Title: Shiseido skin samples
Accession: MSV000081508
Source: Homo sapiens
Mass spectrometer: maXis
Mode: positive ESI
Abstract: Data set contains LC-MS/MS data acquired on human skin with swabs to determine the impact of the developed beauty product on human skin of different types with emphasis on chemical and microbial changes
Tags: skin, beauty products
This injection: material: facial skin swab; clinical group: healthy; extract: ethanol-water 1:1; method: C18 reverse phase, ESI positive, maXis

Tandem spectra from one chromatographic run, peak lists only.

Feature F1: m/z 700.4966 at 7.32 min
strong (>30%): 255.2314
medium (5-30%): 256.2328

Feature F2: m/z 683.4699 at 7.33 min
strong (>30%): 255.2316
medium (5-30%): 311.2916 257.2421 256.2348 147.1016
weak (<5%): 255.2831

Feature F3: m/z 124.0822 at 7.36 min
strong (>30%): 124.0857
medium (5-30%): 83.0742

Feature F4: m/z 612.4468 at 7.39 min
strong (>30%): 255.2311
medium (5-30%): 256.2357

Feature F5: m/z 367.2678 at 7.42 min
strong (>30%): 365.2014 181.0475
medium (5-30%): 365.2887 365.1542 276.1160

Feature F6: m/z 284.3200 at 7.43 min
strong (>30%): 282.7418 244.7831 162.0588

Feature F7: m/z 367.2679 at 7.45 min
strong (>30%): 365.3074 345.2461 343.1759 325.1617 309.2073 301.8870 269.0907 233.0726 184.8873 117.0862

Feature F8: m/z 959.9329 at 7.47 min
strong (>30%): 955.6794 953.3530 933.9861 862.6705 809.6031 779.7365 512.8652 455.0963 354.8788 151.0949

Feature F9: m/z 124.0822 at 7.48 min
strong (>30%): 80.7326

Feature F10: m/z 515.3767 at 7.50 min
strong (>30%): 513.3522 500.2850 454.3291 415.2821 363.1602 311.2982 308.8156 303.9107 283.1782 245.1347

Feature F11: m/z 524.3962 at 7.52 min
strong (>30%): 255.2323
medium (5-30%): 507.4984 476.1807 464.9315 433.8037 393.2080 256.2449 256.2238 147.1029 107.9668

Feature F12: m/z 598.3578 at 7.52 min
strong (>30%): 596.4039 588.3931 587.3716 555.7159 547.3218 312.2973 311.2926 283.1703 177.1114 99.0762

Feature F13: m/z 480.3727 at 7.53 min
strong (>30%): 255.2313
medium (5-30%): 464.3615 463.3604 256.2296

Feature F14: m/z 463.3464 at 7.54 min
strong (>30%): 255.2322
medium (5-30%): 461.2555 287.9097 284.1263 257.2419 256.2359 253.1539 250.8348 206.9429 79.0551

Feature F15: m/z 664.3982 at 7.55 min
strong (>30%): 662.4963 661.4750 655.1415 311.2903 281.2517
medium (5-30%): 628.9219 556.8813 282.2550 239.0330 113.0559

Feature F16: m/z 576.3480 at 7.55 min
strong (>30%): 574.3967 573.3977 474.1667 312.3059 311.2969 177.1130 89.0561
medium (5-30%): 574.2801 538.4968 403.2459

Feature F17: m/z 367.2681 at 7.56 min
strong (>30%): 365.2576 365.1986 359.2456 331.2984 331.1962 230.8780 186.0777
medium (5-30%): 294.3454 278.7784

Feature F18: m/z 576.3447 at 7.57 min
strong (>30%): 548.2380 516.3707 312.2908 311.3000 262.8305 222.1448 186.1154 133.0851 97.0948
medium (5-30%): 538.9666

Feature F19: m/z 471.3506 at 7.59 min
strong (>30%): 469.7265 469.2793 455.3513 427.7139 314.9628 310.8344 309.1379 221.0182 135.1148 133.0845

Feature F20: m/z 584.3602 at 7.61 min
strong (>30%): 582.4061 581.9099 581.3737 461.2684 133.0854
medium (5-30%): 582.8473 569.5373 569.3133 525.2723 175.1330

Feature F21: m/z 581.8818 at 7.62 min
strong (>30%): 579.9297 526.2830 461.2588 283.2650 133.0856
medium (5-30%): 573.3796 177.1128 167.0709 145.0822 99.1156

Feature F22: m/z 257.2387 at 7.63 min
strong (>30%): 251.9105 239.8867 237.9307 235.8936 195.0031 185.8752 153.1226 125.1306 121.0983 111.1202

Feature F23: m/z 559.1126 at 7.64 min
strong (>30%): 557.3938 551.3884 439.7523 439.2437 334.1692 311.2848 283.1722 155.1819 144.0716 133.0832

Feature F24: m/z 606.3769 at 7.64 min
strong (>30%): 604.4235 603.9202 603.3849 598.2875 421.3045 340.1070 311.2937 299.0019 276.1367 133.0822

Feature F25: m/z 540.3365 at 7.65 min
strong (>30%): 538.3818 528.9990 525.7883 417.2367 321.9145 177.1144 141.1629 133.0856 89.0571 85.1002

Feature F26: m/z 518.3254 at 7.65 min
strong (>30%): 516.3748 515.8304 515.3976 508.5051 395.7260 395.2261 232.1386 210.1098 133.0834 87.0422

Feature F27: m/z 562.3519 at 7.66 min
strong (>30%): 560.3582 560.1245 559.4061 559.1310 465.2914 312.2997 177.1114 167.1833 133.0858 109.0988

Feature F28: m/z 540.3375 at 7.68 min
strong (>30%): 413.2710 307.1647 299.3091 283.2469 268.9211 210.1137 177.1712 177.1160 134.0882 96.0508

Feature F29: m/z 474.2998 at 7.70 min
strong (>30%): 472.3006 471.3061 438.2331 357.3393 351.6917 351.1934 294.6825 133.1008 133.0847 89.0577

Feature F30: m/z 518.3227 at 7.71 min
strong (>30%): 516.3734 515.8969 515.8459 515.3959 508.3564 507.3483 463.2529 404.2088 333.1811 284.2665

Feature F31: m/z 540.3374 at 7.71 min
strong (>30%): 538.5267 537.9921 536.9982 531.0406 511.2625 510.0031 488.8736 482.3380 255.2372 133.0904

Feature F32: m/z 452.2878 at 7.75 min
strong (>30%): 449.7926 437.2339 429.8009 347.1674 329.6968 329.1855 277.0893 274.8575 197.1042 89.0587

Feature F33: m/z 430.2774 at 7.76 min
strong (>30%): 428.4101 427.3250 381.2324 319.2513 298.8181 286.7994 226.9483 206.0505 100.1179 89.0576

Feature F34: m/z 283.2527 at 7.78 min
strong (>30%): 279.9133 265.2707 265.2570 261.9472 247.2395 196.8660 187.0943 157.1166 111.1177

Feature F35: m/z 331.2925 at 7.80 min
strong (>30%): 329.1731 313.2914 313.2110 217.0957 164.1049 145.0807 98.0465 95.0149 85.0996 79.0197

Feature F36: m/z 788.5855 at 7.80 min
strong (>30%): 785.4883 598.3423 438.7615 436.3639 434.3604 408.3578 226.2568 134.0854 133.0855 113.0567

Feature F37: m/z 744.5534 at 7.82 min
strong (>30%): 589.7678 515.2602 484.8373 325.2762 239.7344 177.1125 170.2029 133.0852 117.0902 89.0560

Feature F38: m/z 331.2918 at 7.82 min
strong (>30%): 313.2971 303.2681 236.0857 190.0473 181.1905 165.1134 162.9055 159.1210 142.1102 137.0818

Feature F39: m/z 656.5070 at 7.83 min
strong (>30%): 639.4973 177.1090 133.0849
medium (5-30%): 640.5182 610.0492 415.2491 265.1768 226.2619 115.0710 98.1070

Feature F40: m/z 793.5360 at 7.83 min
strong (>30%): 791.5916 791.5500 790.2773 754.2947 723.9438 519.6673 497.3362 348.1046 286.8107 203.1795

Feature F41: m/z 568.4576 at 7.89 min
strong (>30%): 551.4494 327.2022
medium (5-30%): 552.4448 329.2039 328.2067 283.1683 273.2463 221.1360 177.1096 133.0848

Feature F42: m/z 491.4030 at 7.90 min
strong (>30%): 489.3539 471.9034 471.7958 468.7679 445.8757 445.8293 339.3248 300.8819 264.2289 221.1538

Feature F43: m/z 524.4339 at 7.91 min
strong (>30%): 508.4265 507.4259 283.1743 133.0875
medium (5-30%): 357.3327 284.1828 266.1754 185.8780 181.1544 80.9496

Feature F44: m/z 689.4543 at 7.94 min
strong (>30%): 687.4614 687.3969
medium (5-30%): 686.5395 685.5197 629.4639 593.0214 555.3580 554.6764 510.7490 437.3337

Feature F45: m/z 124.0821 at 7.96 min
strong (>30%): 124.0853
medium (5-30%): 124.1074 124.0398
weak (<5%): 124.3440 124.3053

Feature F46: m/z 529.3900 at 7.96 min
strong (>30%): 527.3874 527.2923 527.2276 204.1920 189.1596 145.0994
medium (5-30%): 526.2841 487.2620 480.7685 350.9126

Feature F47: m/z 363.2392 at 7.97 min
strong (>30%): 361.3096 361.2576 314.8502 252.1317 252.1177 251.1156 236.9971 180.9107
medium (5-30%): 342.3521 322.1986

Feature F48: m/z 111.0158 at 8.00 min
strong (>30%): 107.0131
medium (5-30%): 100.0089

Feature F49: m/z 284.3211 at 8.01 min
strong (>30%): 279.8983 261.8924 238.8785 235.1979 192.8734 174.8604 114.0987
medium (5-30%): 236.8867

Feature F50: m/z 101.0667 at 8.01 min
strong (>30%): 97.0270

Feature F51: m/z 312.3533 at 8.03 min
strong (>30%): 290.0181 288.8466 246.8557 221.9661 95.0889
medium (5-30%): 275.2861 257.8545

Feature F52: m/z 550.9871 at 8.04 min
strong (>30%): 537.9918 537.4984 536.3959 526.4905 468.2683 348.2208 284.2645 283.2620 162.8923
medium (5-30%): 478.6730

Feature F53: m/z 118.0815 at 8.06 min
strong (>30%): 118.0854
medium (5-30%): 99.0242

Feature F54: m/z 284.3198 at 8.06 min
strong (>30%): 280.9097 260.1762 252.8988 240.8753 240.1482 228.1134 210.8773 174.8623 157.8555

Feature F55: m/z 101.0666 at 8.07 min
strong (>30%): 101.0694
medium (5-30%): 90.5257

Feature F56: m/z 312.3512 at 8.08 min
strong (>30%): 310.3087 295.2173 245.0325
medium (5-30%): 303.7896

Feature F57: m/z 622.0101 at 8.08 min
strong (>30%): 618.8419 605.6814 540.0071 475.9881 455.9911 385.7631 351.9764 247.9346 111.0801 95.0575

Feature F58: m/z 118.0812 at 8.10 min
strong (>30%): 118.0843
medium (5-30%): 118.1122

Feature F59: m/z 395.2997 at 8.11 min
strong (>30%): 393.2102 317.1858 308.1074 251.1615 214.2526 170.0407 82.9525
medium (5-30%): 393.3053 257.1284

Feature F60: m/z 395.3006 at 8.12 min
strong (>30%): 393.2993 387.2539 353.3033 347.7827 259.1314
medium (5-30%): 391.8127
